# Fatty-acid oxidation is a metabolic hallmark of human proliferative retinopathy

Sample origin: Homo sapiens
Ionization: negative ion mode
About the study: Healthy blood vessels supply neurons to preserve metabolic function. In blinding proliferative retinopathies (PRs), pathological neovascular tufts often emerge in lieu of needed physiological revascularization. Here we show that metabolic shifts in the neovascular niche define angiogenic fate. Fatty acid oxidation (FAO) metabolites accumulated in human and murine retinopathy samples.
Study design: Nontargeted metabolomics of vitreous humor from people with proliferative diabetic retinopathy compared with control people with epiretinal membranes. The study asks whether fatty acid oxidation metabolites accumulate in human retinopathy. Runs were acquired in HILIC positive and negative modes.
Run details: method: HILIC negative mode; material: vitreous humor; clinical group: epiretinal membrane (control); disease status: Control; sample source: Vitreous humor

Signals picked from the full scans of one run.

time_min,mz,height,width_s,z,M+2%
8.14,121.030,3.1e5,126,-,-
8.15,172.951,3.3e5,13,-,-
8.15,105.019,1.8e6,3,-,-
8.15,155.947,7.2e5,5,-,-
8.16,89.024,1.7e6,1,-,-
8.16,145.014,4.0e5,38,-,-
8.17,142.999,2.2e5,16,-,-
8.17,105.019,1.7e6,2,-,-
8.17,108.996,9.7e5,5,-,-
8.17,175.025,4.3e5,60,1,-
8.17,101.024,3.8e5,11,-,-
8.17,313.042,2.9e5,122,-,-
8.17,175.036,2.2e5,8,-,-
8.18,127.001,4.2e5,3,-,-
8.19,89.024,1.7e6,2,-,-
8.20,127.001,4.7e5,19,-,-
8.24,105.019,1.6e6,12,-,-
8.24,108.996,9.4e5,7,-,-
8.24,136.991,3.5e5,12,-,-
8.24,175.036,2.1e5,12,-,-
8.24,156.944,5.3e5,33,-,-
8.24,213.075,2.0e5,2,-,-
8.26,76.970,1.9e6,1,-,-
8.26,138.020,1.8e5,29,-,-
8.26,255.018,1.7e5,125,-,-
8.27,135.030,4.6e5,8,-,-
8.27,172.951,3.3e5,8,-,-
8.27,129.019,2.0e5,42,-,-
8.27,136.991,3.5e5,1,-,-
8.27,130.087,1.6e5,62,-,-
8.28,101.024,3.5e5,34,-,-
8.28,213.075,2.0e5,1,-,-
8.28,89.024,1.6e6,3,-,-
8.31,122.033,1.8e5,8,-,-
8.33,89.024,1.6e6,2,-,-
8.33,95.980,5.2e5,16,-,-
8.34,213.075,1.8e5,5,-,-
8.34,172.951,3.0e5,5,-,-
8.34,240.871,1.9e5,6,-,-
8.35,155.947,8.4e5,8,-,-
8.35,237.871,1.5e5,3,-,-
8.38,135.045,2.9e5,7,-,-
8.40,179.035,5.8e5,8,1,-
8.41,95.980,4.4e5,1,-,-
8.42,89.024,1.7e6,4,-,-
8.42,105.019,1.6e6,6,-,-
8.42,116.929,3.7e5,17,-,-
8.42,71.014,1.8e5,45,-,-
8.42,254.982,1.6e5,6,-,-
8.42,95.980,5.3e5,4,-,-
8.42,175.036,2.2e5,17,-,-
8.43,155.947,7.5e5,7,-,-
8.43,89.024,1.7e6,3,-,-
8.44,112.937,7.3e5,5,-,-
8.47,119.017,5.0e5,6,-,-
8.47,327.063,1.8e5,5,-,-
8.47,213.075,2.0e5,3,-,-
8.48,142.999,1.9e5,14,-,-
8.48,214.082,1.9e5,47,-,-
8.48,172.951,4.0e5,6,-,-
8.49,155.947,7.7e5,5,-,-
8.51,108.996,8.2e5,4,-,-
8.51,175.036,2.0e5,14,-,-
8.52,105.019,1.4e6,2,-,-
8.54,105.019,1.5e6,2,-,-
8.54,108.996,8.9e5,4,-,-
8.54,115.040,1.8e5,81,-,-
8.54,142.999,1.6e5,3,-,-
8.55,172.951,3.4e5,7,-,-
8.55,212.065,3.0e5,23,-,-
8.55,213.074,2.0e5,5,-,-
8.56,96.970,7.7e5,1,1,-
8.57,471.159,1.8e6,8,1,-
8.57,105.019,1.5e6,2,-,-
8.57,116.929,4.4e5,10,-,-
8.59,155.947,8.6e5,4,-,-
8.60,78.959,1.1e6,2,-,-
8.60,95.980,4.9e5,8,-,-
8.60,135.030,4.5e5,24,-,-
8.60,105.019,1.5e6,4,-,-
8.62,172.951,3.6e5,16,-,-
8.63,178.973,2.3e5,7,-,-
8.64,174.947,1.4e6,7,-,-
8.64,78.959,1.3e6,3,-,-
8.64,95.980,5.3e5,3,-,-
8.64,172.952,4.0e5,11,-,-
8.64,155.947,7.4e5,2,-,-
8.66,78.959,1.2e6,2,-,-
8.66,291.021,2.3e5,79,-,-
8.68,78.959,9.8e5,3,-,-
8.68,95.980,4.9e5,2,-,-
8.68,89.024,1.6e6,6,-,-
8.69,105.019,1.4e6,2,-,-
8.69,108.996,8.0e5,7,-,-
8.69,213.075,2.0e5,5,-,-
8.70,212.089,1.6e5,12,-,-
8.71,175.036,2.1e5,15,-,-
8.71,138.020,1.6e5,32,-,-
8.71,155.947,7.6e5,5,-,-
8.75,89.024,1.5e6,4,-,-
8.75,73.029,1.6e5,49,-,-
8.77,116.929,5.7e5,11,-,-
8.77,108.996,7.7e5,3,-,-
8.77,95.980,5.3e5,8,-,-
8.77,175.050,2.0e5,35,-,-
8.80,96.970,5.5e5,4,-,-
8.80,127.001,3.8e5,53,-,-
8.81,116.929,7.0e5,3,-,-
8.81,108.996,7.6e5,1,-,-
8.82,135.030,4.2e5,53,-,-
8.83,175.036,2.3e5,18,-,-
8.84,89.024,1.5e6,2,-,-
8.84,133.014,2.0e5,4,-,-
8.85,105.019,1.4e6,7,-,-
8.85,78.959,1.6e5,3,-,-
8.87,108.996,7.6e5,4,-,-
8.88,95.980,5.1e5,2,-,-
8.88,116.929,7.4e5,4,-,-
8.88,175.037,1.7e5,6,-,-
8.88,155.947,8.6e5,18,-,-
8.88,172.950,3.8e5,8,-,-
8.91,142.020,3.8e5,6,-,-
8.91,172.951,3.8e5,10,-,-
8.92,213.075,1.9e5,15,-,-
8.93,142.020,3.2e5,2,-,-
8.94,116.929,8.8e5,3,-,-
8.95,108.996,7.1e5,3,-,-
8.95,136.991,3.8e5,43,-,-
8.95,172.951,3.2e5,4,-,-
8.95,133.014,1.9e5,13,-,-
8.95,173.961,1.7e5,44,-,-
8.96,145.014,1.5e5,13,-,-
8.98,89.024,1.4e6,1,-,-
8.98,116.929,1.1e6,2,-,-
8.98,172.951,3.9e5,6,-,-
8.98,212.065,2.8e5,15,-,-
8.98,172.968,2.5e5,6,-,-
8.98,175.036,2.0e5,7,-,-
8.99,142.020,3.1e5,4,-,-
8.99,108.996,7.3e5,4,-,-
9.00,105.019,1.3e6,5,-,-
9.01,95.980,5.5e5,6,-,-
9.01,89.024,1.5e6,4,-,-
9.02,233.978,2.6e5,91,1,-
9.02,116.929,1.7e6,2,-,-
9.02,142.020,3.8e5,10,-,-
9.02,116.072,1.7e5,40,-,-
9.02,214.082,1.6e5,25,-,-
9.05,95.980,4.9e5,1,-,-
9.05,117.929,2.5e5,10,-,-
9.07,155.947,7.8e5,3,-,-
9.07,272.883,4.6e5,12,2,-
9.08,172.951,4.1e5,13,-,-
9.08,195.906,3.7e5,12,1,-
9.08,212.066,2.7e5,20,-,-
9.08,175.036,1.8e5,11,-,-
9.09,89.024,1.6e6,4,-,-
9.09,105.019,1.3e6,7,-,-
9.10,418.105,5.2e5,15,-,-
9.12,116.929,1.9e6,5,-,-
9.12,89.024,1.5e6,2,-,-
9.12,95.980,5.1e5,4,-,-
9.14,213.075,2.1e5,5,-,-
9.14,95.980,5.2e5,4,-,-
9.16,175.036,1.9e5,16,-,-
9.16,89.024,1.5e6,2,-,-
9.16,155.947,8.7e5,6,-,-
9.17,136.991,3.8e5,7,-,-
9.17,172.951,3.7e5,6,-,-
9.20,105.019,1.2e6,2,-,-
9.20,116.929,1.1e6,4,-,-
9.20,156.944,5.6e5,57,-,-
9.20,89.024,1.5e6,7,-,-
9.20,212.065,2.4e5,9,-,-
9.22,105.019,1.2e6,2,-,-
9.22,155.947,8.6e5,3,-,-
9.22,136.991,3.7e5,9,-,-
9.24,133.014,2.0e5,30,-,-
9.26,95.980,5.1e5,4,-,-
9.26,142.020,3.0e5,7,-,-
9.27,172.951,3.7e5,7,-,-
9.27,116.929,8.5e5,5,-,-
9.28,156.944,5.8e5,11,-,-
9.29,213.075,1.9e5,6,-,-
9.29,95.980,5.2e5,1,-,-
9.30,212.067,2.4e5,7,-,-
9.30,234.929,2.1e5,43,-,-
9.31,89.024,1.4e6,3,-,-
9.32,116.929,7.9e5,6,-,-
9.32,95.980,5.3e5,4,-,-
9.33,142.020,2.8e5,5,-,-
9.33,228.370,1.8e5,1,-,-
9.34,172.951,4.6e5,10,-,-
9.34,175.036,1.9e5,11,-,-
9.34,71.014,1.6e5,16,-,-
9.36,352.038,2.2e5,89,-,-
9.36,108.996,5.8e5,2,-,-
9.38,410.585,2.3e5,13,-,-
9.39,89.024,1.4e6,1,1,-
9.40,108.996,6.2e5,3,-,-
9.40,233.924,1.5e6,76,-,-
9.40,292.946,1.5e6,86,-,-
9.40,105.019,1.3e6,10,1,-
9.40,370.869,5.8e5,37,-,-
9.40,142.020,3.0e5,3,-,-
9.40,208.935,2.8e5,71,-,-
9.40,313.931,2.5e5,41,-,-
9.40,175.954,2.5e5,95,-,-
9.40,254.020,1.8e5,5,-,-
9.41,218.963,1.6e5,22,-,-
9.42,95.980,5.5e5,9,-,-
9.42,77.970,1.6e5,30,-,-
9.44,365.055,3.4e5,20,-,-
9.45,174.962,8.6e5,133,-,-
9.45,155.947,8.5e5,3,-,-
9.45,108.996,5.8e5,1,-,-
9.45,243.034,3.2e5,11,-,-
9.45,96.977,3.7e5,106,-,-
9.45,312.899,2.7e5,32,-,-
9.45,172.968,1.7e5,34,-,-
9.48,108.996,5.6e5,12,-,-
9.48,175.036,1.7e5,11,-,-
9.49,136.991,3.7e5,9,-,-
9.49,89.024,1.4e6,3,-,-
9.50,116.929,6.5e5,4,-,-
9.50,155.947,8.6e5,3,1,3
9.50,312.988,2.2e5,63,-,-
9.50,173.961,1.7e5,22,1,-
9.51,410.084,4.2e5,24,-,-
9.51,214.969,2.0e5,64,-,-
9.51,371.869,1.6e5,16,-,-
9.51,310.902,1.7e6,51,-,-
9.51,89.024,1.4e6,2,-,-
9.51,293.891,4.0e5,49,-,-
9.51,311.902,3.7e5,44,-,-
9.51,293.945,2.4e5,49,1,-
9.51,294.943,1.8e5,28,-,-
9.51,234.922,1.0e6,76,-,-
9.51,330.998,5.2e5,90,-,-
9.51,294.889,2.7e5,52,-,-
9.52,212.086,2.5e5,26,-,-
9.53,155.947,8.1e5,1,-,-
9.53,172.952,3.8e5,8,-,-
9.53,235.954,1.7e5,44,-,-
9.53,175.037,1.6e5,6,-,-
9.55,105.019,1.1e6,3,-,-
9.55,155.947,8.0e5,4,-,-
9.55,401.078,1.3e6,8,-,-
9.55,172.966,4.1e5,118,-,-
9.55,142.020,2.8e5,9,-,-
9.55,310.036,2.1e5,14,-,-
9.55,89.024,1.4e6,2,-,-
9.56,172.950,4.1e5,11,-,-
9.56,345.014,2.0e5,90,-,-
9.56,234.976,1.8e5,89,-,-
9.56,273.053,1.6e5,4,-,-
9.56,199.044,1.5e5,2,-,-
9.56,212.065,3.5e5,21,-,-
9.56,402.082,3.2e5,7,1,-
9.57,112.012,9.8e5,1,-,-
9.58,85.029,1.2e6,1,-,-
9.58,111.004,1.7e5,2,-,-
9.58,205.035,1.3e6,5,1,-
9.58,201.026,6.2e5,398,-,-
9.59,214.082,1.7e5,20,-,-
9.60,236.992,1.9e5,1,-,-
9.62,168.999,3.0e5,7,-,-
9.63,191.006,8.5e5,6,-,-
9.63,103.040,1.6e5,3,-,-
9.63,174.013,7.4e5,12,-,-
9.63,294.994,3.9e5,8,-,-
9.63,130.023,3.9e5,11,-,-
9.64,130.999,8.2e5,10,-,-
9.65,273.010,2.8e5,3,-,-
9.65,250.987,1.7e5,4,-,-
9.66,147.030,1.3e6,12,-,-
9.66,288.988,3.6e5,6,-,-
9.66,202.988,2.4e5,5,-,-
9.66,405.029,1.9e5,4,-,-
9.66,175.014,1.6e5,3,-,-
9.66,154.999,7.3e5,10,-,-
9.67,295.005,1.7e5,3,-,-
9.68,101.024,2.1e5,3,-,-
9.68,113.013,3.7e5,11,-,-
9.69,213.002,8.0e5,10,-,-
9.69,119.017,2.9e5,2,-,-
9.69,218.007,2.1e5,6,-,-
9.70,537.344,2.1e5,1,-,-
9.70,191.034,9.8e5,10,-,-
9.70,554.373,2.2e5,2,-,-
9.71,174.993,1.9e5,2,-,-
9.71,192.032,2.0e5,4,-,-
9.72,111.014,2.1e5,3,-,-
9.72,213.074,1.9e5,4,-,-
9.72,191.046,1.9e5,3,-,-
9.73,214.082,1.6e5,2,-,-
9.73,89.024,1.5e6,15,-,-
9.73,212.086,2.1e5,3,-,-
9.73,486.315,1.6e5,12,-,-
9.74,191.041,3.3e5,6,-,-
9.74,165.019,2.8e5,21,-,-
9.74,105.019,3.9e5,3,-,-
9.74,192.014,1.8e5,3,-,-
9.76,76.970,1.9e6,10,-,-
9.76,142.020,3.3e5,7,-,-
9.76,111.005,2.8e5,4,-,-
9.76,190.992,2.0e5,2,-,-
9.77,76.970,1.7e6,1,-,-
9.77,212.084,2.2e5,7,-,-
9.77,408.284,1.6e5,11,-,-
9.78,172.950,4.1e5,2,-,-
9.78,212.064,3.4e5,4,-,-
9.79,156.991,2.1e5,5,-,-
9.79,77.970,1.6e5,44,-,-
9.80,105.019,8.9e5,4,-,-
9.80,212.086,2.6e5,15,-,-
9.81,155.947,8.4e5,6,-,-
9.81,172.950,4.6e5,3,-,-
9.81,274.060,1.8e5,56,-,-
9.81,212.064,3.6e5,3,-,-
9.82,494.302,2.2e5,48,-,-
9.83,168.963,1.6e5,39,-,-
9.83,105.019,1.0e6,2,-,-
9.84,119.017,4.4e5,38,-,-
9.84,273.388,1.6e5,2,-,-
9.84,89.024,1.5e6,1,-,-
9.84,116.929,4.5e5,6,-,-
9.84,136.991,4.1e5,27,-,-
9.84,115.040,1.6e5,31,-,-
9.84,258.390,1.5e5,1,-,-
9.85,176.047,1.2e6,95,-,-
9.85,105.019,9.8e5,1,-,-
9.85,95.980,5.5e5,17,-,-
9.85,135.030,2.8e5,55,-,-
9.85,175.025,2.3e5,55,-,-
9.85,155.947,9.2e5,4,-,-
9.85,195.051,2.1e5,63,-,-
9.86,117.019,4.8e5,15,-,-
9.86,103.004,1.8e5,12,-,-
9.86,131.035,1.7e5,12,-,-
9.87,172.951,4.6e5,7,-,-
9.87,172.969,2.2e5,2,-,-
9.88,212.065,2.4e5,12,-,-
9.90,105.019,9.7e5,3,1,-
9.90,156.944,6.3e5,18,-,-
9.90,116.929,4.8e5,4,-,-
9.92,186.974,1.5e6,45,-,-
9.92,105.019,9.5e5,4,-,-
9.92,89.024,1.5e6,3,-,-
9.92,175.051,1.6e5,10,-,-
9.93,176.043,1.0e6,11,-,-
9.93,194.906,6.4e5,155,-,-
9.93,85.029,9.1e5,2,-,-
9.93,155.947,9.0e5,4,-,-
9.93,177.040,7.0e5,94,1,4
9.93,246.940,2.8e5,42,-,-
9.94,142.020,2.6e5,15,-,-
9.94,272.883,2.0e5,40,-,-
9.95,111.009,1.2e6,1,-,-
9.95,133.014,1.9e5,67,-,-
9.97,175.051,1.5e5,68,-,-
9.97,172.952,4.0e5,3,-,-
9.99,130.087,1.5e5,10,-,-
9.99,89.024,1.4e6,4,-,-
9.99,177.047,1.8e5,65,-,-
10.00,86.033,1.8e5,6,-,-
10.01,155.947,8.9e5,3,-,-
10.01,105.019,8.5e5,2,-,-
10.02,212.084,2.4e5,17,-,-
10.04,95.980,5.7e5,4,-,-
10.04,111.009,1.4e6,2,-,-
10.04,258.390,1.6e5,5,-,-
10.05,212.065,2.5e5,25,-,-
10.05,218.007,1.6e5,29,-,-
10.06,89.024,1.3e6,3,-,-
10.07,111.009,7.2e5,3,-,-
10.07,76.970,1.9e6,2,-,-
10.09,136.991,3.4e5,1,-,-
10.10,105.019,9.2e5,8,-,-
10.10,196.994,4.4e5,76,-,-
10.10,254.020,1.6e5,36,-,-
10.10,176.043,9.6e5,14,-,-
10.10,95.980,6.0e5,5,-,-
10.10,142.020,2.5e5,4,-,-
10.10,313.042,2.3e5,65,-,-
10.10,175.036,1.6e5,6,-,-
10.11,155.947,9.4e5,6,-,-
10.11,172.952,5.0e5,3,-,-
10.12,156.944,6.4e5,6,-,-
10.12,212.086,2.3e5,19,-,-
10.14,187.973,1.7e5,41,-,-
10.14,537.344,1.7e5,32,-,-
10.14,343.060,1.5e5,3,-,-
10.15,142.020,2.4e5,9,-,-
10.15,89.024,1.4e6,4,-,-
10.15,116.929,4.4e5,8,-,-
10.15,136.991,4.3e5,8,-,-
10.17,194.057,3.1e5,91,-,-
10.17,213.075,1.6e5,2,-,-
10.17,172.950,4.7e5,4,-,-
